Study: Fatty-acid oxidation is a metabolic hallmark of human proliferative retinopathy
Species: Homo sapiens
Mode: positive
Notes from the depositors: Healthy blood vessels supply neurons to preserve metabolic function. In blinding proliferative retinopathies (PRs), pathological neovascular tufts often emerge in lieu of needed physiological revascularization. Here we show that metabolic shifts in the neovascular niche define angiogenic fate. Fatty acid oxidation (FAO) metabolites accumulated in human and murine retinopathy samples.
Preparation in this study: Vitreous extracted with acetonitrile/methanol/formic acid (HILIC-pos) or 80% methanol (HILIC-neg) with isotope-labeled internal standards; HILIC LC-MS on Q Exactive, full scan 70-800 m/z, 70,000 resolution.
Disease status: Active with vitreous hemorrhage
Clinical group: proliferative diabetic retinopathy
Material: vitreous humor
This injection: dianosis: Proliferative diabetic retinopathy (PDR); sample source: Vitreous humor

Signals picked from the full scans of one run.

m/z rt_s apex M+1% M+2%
84.044 483 2.6e6 - -
147.076 483 7.3e7 - -
187.030 483 1.9e6 - -
169.058 485 9.4e7 6 -
207.014 485 3.8e6 5 6
130.050 485 1.5e8 0 1
147.076 485 1.3e8 0 1
185.032 485 3.1e7 0 1
152.032 485 1.8e7 5 1
191.040 485 9.2e6 4 -
131.053 485 8.1e6 2 -
84.044 485 7.9e6 4 -
148.080 485 7.7e6 3 -
167.022 485 3.2e6 - -
101.071 485 3.1e6 4 -
151.048 486 2.4e7 5 -
527.143 486 3.8e6 16 -
359.091 486 3.7e6 11 -
130.050 487 1.3e8 - -
232.154 487 3.3e6 - -
147.076 488 4.5e7 - -
116.071 488 2.6e6 - -
232.154 489 7.3e6 11 1
70.065 490 2.9e6 - -
116.071 491 3.2e7 0 -
76.076 492 4.1e7 5 -
151.144 492 5.5e6 13 1
70.065 492 3.9e6 5 -
116.071 492 2.9e7 0 -
158.027 492 2.7e6 - -
76.076 493 5.8e7 3 -
151.144 493 1.1e7 6 -
76.076 494 5.6e7 - -
74.096 495 4.3e6 - -
203.139 497 3.8e6 9 1
124.087 497 3.5e6 - -
186.112 499 2.6e6 8 -
136.048 501 4.7e6 - -
74.096 501 4.6e6 - -
198.185 501 3.3e6 - -
171.149 501 1.9e6 - -
137.071 501 2.2e6 7 -
124.087 502 6.9e6 6 -
247.167 502 2.1e7 13 1
170.033 502 7.4e6 4 7
158.027 502 3.1e6 - -
90.055 502 1.9e6 3 -
104.107 503 5.5e7 13 -
136.048 503 1.2e7 4 -
133.080 503 5.4e6 1 -
285.128 503 3.7e6 - -
132.077 503 1.2e8 2 -
154.059 503 1.8e7 4 -
124.087 503 6.9e6 6 -
159.076 504 2.0e6 6 -
104.107 505 1.4e8 0 -
105.110 505 8.6e6 2 -
104.107 505 1.4e8 0 -
124.087 507 5.5e6 - -
74.096 507 3.9e6 - -
218.139 508 1.6e7 9 1
139.988 509 2.8e6 - -
160.133 510 4.6e6 - -
160.133 511 1.0e7 9 -
74.096 511 4.5e6 - -
158.027 511 2.7e6 - -
74.096 511 4.5e6 - -
139.988 512 3.3e6 3 36
140.996 512 1.9e6 - -
186.981 513 2.5e6 5 14
143.959 513 2.2e6 3 40
184.986 513 6.5e6 - -
74.096 513 4.3e6 - -
74.096 514 4.2e6 - -
160.097 514 5.5e6 7 -
151.035 515 2.6e6 - -
110.009 516 2.3e6 - -
104.071 516 2.1e6 4 -
110.009 517 1.5e7 - -
151.035 517 4.6e7 - -
153.033 517 6.6e6 - -
82.537 517 2.9e6 - -
123.040 517 2.6e6 - -
110.009 518 2.1e7 16 10
110.009 519 3.2e7 3 15
129.066 519 6.9e6 - -
192.062 519 2.6e6 7 14
82.014 519 1.9e6 3 15
151.035 520 8.2e7 0 14
152.036 520 1.0e7 1 5
265.016 520 9.4e6 21 26
94.045 520 6.3e6 1 -
242.000 520 6.3e6 3 25
123.040 520 4.3e6 11 14
152.038 520 4.3e6 2 12
82.537 520 4.0e6 1 -
223.989 520 3.2e6 4 22
169.046 520 2.8e6 5 12
130.017 520 2.4e6 3 -
129.020 520 2.2e6 7 4
111.009 521 3.7e6 - -
129.066 521 2.5e7 5 -
144.102 521 4.6e6 8 -
110.009 522 2.1e7 - -
128.019 522 1.5e7 - -
74.096 522 4.4e6 - -
129.066 522 2.5e7 5 -
74.096 524 4.1e6 - -
125.986 524 4.1e6 - -
84.960 525 1.9e6 - -
167.013 525 9.1e6 - -
125.986 528 5.2e7 3 1
84.960 528 1.2e7 - -
143.997 528 4.9e6 4 1
167.013 528 2.7e7 5 1
255.944 528 4.8e6 5 1
214.917 528 4.5e6 4 1
74.096 528 4.5e6 - -
204.123 529 2.0e8 10 1
84.960 529 1.2e7 - -
158.027 529 2.9e6 - -
90.526 529 2.4e6 - -
102.034 529 2.3e6 - -
94.065 530 1.9e6 6 -
160.133 530 3.0e6 8 -
125.986 532 4.2e7 - -
171.149 532 1.8e6 - -
146.118 534 4.6e6 - -
84.960 534 6.5e6 - -
141.066 535 3.3e6 - -
162.112 535 4.7e6 - -
125.986 537 2.2e7 - -
162.112 537 6.3e7 - -
138.055 537 1.9e7 8 -
141.066 537 1.4e7 6 -
74.096 537 4.1e6 - -
118.086 538 4.6e6 - -
198.185 538 3.3e6 - -
163.116 539 1.4e7 7 1
74.096 539 4.3e6 - -
84.960 539 4.0e6 - -
158.027 539 3.2e6 - -
118.086 539 1.6e7 - -
246.171 539 2.6e6 13 -
118.086 540 3.3e7 10 -
163.116 541 1.5e7 3 -
162.112 541 1.8e8 0 1
125.986 541 1.3e7 - -
119.089 542 1.3e7 - -
125.986 542 1.3e7 - -
156.042 543 2.7e6 - -
118.086 543 2.9e8 6 -
257.147 543 1.1e7 10 -
140.068 543 6.1e6 5 -
118.086 544 2.9e8 6 -
158.027 544 3.1e6 - -
125.986 545 9.5e6 - -
74.096 548 3.8e6 - -
125.986 549 6.4e6 - -
125.986 552 5.5e6 - -
74.096 553 4.3e6 - -
198.185 553 3.2e6 - -
176.122 555 7.4e6 5 1
175.119 556 1.1e8 0 -
197.101 556 3.0e6 6 -
176.122 556 6.8e6 2 1
217.155 558 2.3e6 10 -
144.102 559 2.0e6 - -
158.027 559 3.0e6 - -
189.135 559 2.1e6 8 -
133.097 559 2.0e6 - -
116.071 561 6.0e6 6 -
158.027 561 3.0e6 - -
116.071 563 6.4e6 6 -
167.013 563 1.9e6 - -
144.102 563 7.7e6 7 -
125.986 565 3.3e6 - -
147.113 565 3.5e6 - -
156.077 566 3.0e6 - -
133.097 567 3.3e6 - -
147.113 568 4.9e7 7 -
130.086 568 3.7e7 6 -
158.118 568 4.8e6 8 -
169.095 568 3.9e6 6 -
147.113 569 5.4e7 7 -
74.096 569 4.1e6 - -
84.081 569 3.5e6 4 -
129.102 569 1.9e6 6 -
156.077 569 1.6e7 7 1
110.071 569 2.2e6 - -
147.113 570 3.4e7 - -
130.086 571 2.3e7 0 -
156.077 571 1.7e7 6 -
158.027 571 3.0e6 - -
178.059 571 2.9e6 6 -
110.071 571 2.4e6 5 -
74.096 572 3.9e6 - -
125.986 572 2.9e6 - -
74.096 573 4.1e6 - -
156.077 577 9.9e6 - -
74.096 578 3.7e6 - -
158.027 580 3.1e6 - -
125.986 580 2.5e6 - -
198.185 581 3.2e6 - -
229.155 581 9.8e6 11 1
74.096 581 3.9e6 - -
158.027 583 3.0e6 - -
74.096 584 3.9e6 - -
161.128 584 1.9e6 - -
125.986 586 2.4e6 - -
161.128 586 1.7e7 - -
161.128 588 1.9e7 0 -
203.150 588 1.6e7 9 -
130.086 588 3.1e6 6 -
130.086 589 2.8e6 6 -
125.986 590 2.2e6 - -
74.096 590 3.8e6 - -
74.096 596 3.7e6 - -
170.092 600 8.9e6 - -
188.176 600 1.8e6 9 -
74.096 601 4.0e6 - -
170.092 602 1.1e7 8 -
158.027 602 2.9e6 - -
74.096 602 3.8e6 - -
74.096 610 3.7e6 - -
125.986 613 1.9e6 - -
74.096 613 3.9e6 - -
158.027 616 3.3e6 - -
125.986 616 1.9e6 - -
74.096 616 3.7e6 - -
74.096 620 3.6e6 - -
74.096 621 3.7e6 - -
175.144 624 8.8e6 0 -
158.027 626 3.3e6 - -
74.096 626 3.7e6 - -
229.155 628 3.9e6 11 1
74.096 630 3.8e6 - -
258.110 630 5.9e6 8 1
280.092 631 2.0e6 8 -
74.096 631 3.8e6 - -
158.027 634 3.3e6 - -
74.096 642 3.8e6 - -
158.027 644 3.2e6 - -
74.096 645 3.7e6 - -
74.096 650 3.5e6 - -
158.027 651 2.8e6 - -
74.096 653 3.6e6 - -
74.096 655 3.6e6 - -
158.027 657 3.3e6 - -
74.096 657 3.6e6 - -
74.096 660 3.6e6 - -
74.096 666 3.6e6 - -
74.096 673 3.5e6 - -
74.096 675 3.5e6 - -
158.027 677 3.2e6 - -
74.096 683 3.5e6 - -
189.160 684 8.0e6 0 1
74.096 686 3.6e6 - -
158.027 686 3.0e6 - -
74.096 687 3.7e6 - -
158.027 688 3.4e6 - -
74.096 698 3.5e6 - -
74.096 699 3.6e6 - -
158.027 701 3.3e6 - -
74.096 704 3.6e6 - -
158.027 707 3.2e6 - -
74.096 710 3.6e6 - -
74.096 711 3.5e6 - -
74.096 713 3.4e6 - -
74.096 715 3.5e6 - -
74.096 720 3.6e6 - -
74.096 725 3.3e6 - -
158.027 725 2.9e6 - -
74.096 728 3.6e6 - -
74.096 737 3.6e6 - -
158.027 738 3.6e6 - -
74.096 741 3.6e6 - -
74.096 748 3.5e6 - -
74.096 750 3.5e6 - -
158.027 753 3.6e6 - -
158.027 757 3.9e6 - -
74.096 758 3.6e6 - -
74.096 765 3.5e6 - -
158.027 767 3.4e6 - -
74.096 769 3.4e6 - -
158.027 770 3.7e6 - -
74.096 772 3.4e6 - -
74.096 778 3.5e6 - -
158.027 782 3.6e6 - -
74.096 782 3.5e6 - -
74.096 784 3.3e6 - -
158.027 789 3.3e6 - -
74.096 793 3.3e6 - -
158.027 794 3.1e6 - -
158.027 795 3.6e6 - -
74.096 800 3.3e6 - -
74.096 803 3.3e6 - -
158.027 809 3.7e6 - -
74.096 809 3.3e6 - -
158.027 810 3.8e6 - -
74.096 810 3.6e6 - -
214.090 811 2.1e7 - -
74.096 812 3.2e6 - -
74.096 818 3.2e6 - -
74.096 821 3.3e6 - -
158.027 822 3.8e6 - -
74.096 822 3.2e6 - -
74.096 829 3.2e6 - -
74.096 831 3.2e6 - -
74.096 832 3.4e6 - -
158.027 834 3.7e6 - -
74.096 834 3.2e6 - -
158.027 838 3.7e6 - -
74.096 838 3.3e6 - -
74.096 842 3.3e6 - -
74.096 843 3.3e6 - -
158.027 847 3.2e6 - -
74.096 848 3.4e6 - -
158.027 849 3.6e6 - -
74.096 850 3.2e6 - -
158.027 850 3.7e6 - -
74.096 853 3.2e6 - -
158.027 853 3.2e6 - -
74.096 855 3.3e6 - -
74.096 862 3.3e6 - -
158.027 866 3.5e6 - -
74.096 868 3.3e6 - -
74.096 869 3.1e6 - -
74.096 873 3.3e6 - -
74.096 876 3.3e6 - -
158.027 876 3.0e6 - -
74.096 880 3.0e6 - -
74.096 882 3.2e6 - -
158.027 883 3.6e6 - -
74.096 883 3.3e6 - -
141.959 888 1.9e6 - -
74.096 891 3.2e6 - -
74.096 893 3.2e6 - -
158.027 895 3.7e6 - -
74.096 896 3.2e6 - -
74.096 898 3.2e6 - -
141.959 898 1.9e6 - -
74.096 903 3.3e6 - -
74.096 906 3.2e6 - -
158.027 906 3.7e6 - -
141.959 907 1.9e6 - -
74.096 908 3.0e6 - -
74.096 909 3.1e6 - -
74.096 914 3.2e6 - -
74.096 915 3.2e6 - -
74.096 916 3.0e6 - -
74.096 924 3.0e6 - -
74.096 925 3.3e6 - -
141.959 926 2.0e6 - -
158.027 927 3.5e6 - -
141.959 928 1.9e6 - -
74.096 932 3.3e6 - -
158.027 935 3.5e6 - -
141.959 937 1.9e6 - -
74.096 938 3.2e6 - -
141.959 940 2.0e6 - -
74.096 943 3.1e6 - -
74.096 945 3.1e6 - -
74.096 947 3.2e6 - -
141.959 948 2.0e6 - -
182.985 951 2.0e6 - -
182.985 954 2.1e6 - -
74.096 954 3.3e6 - -
158.027 957 3.6e6 - -
74.096 958 3.0e6 - -
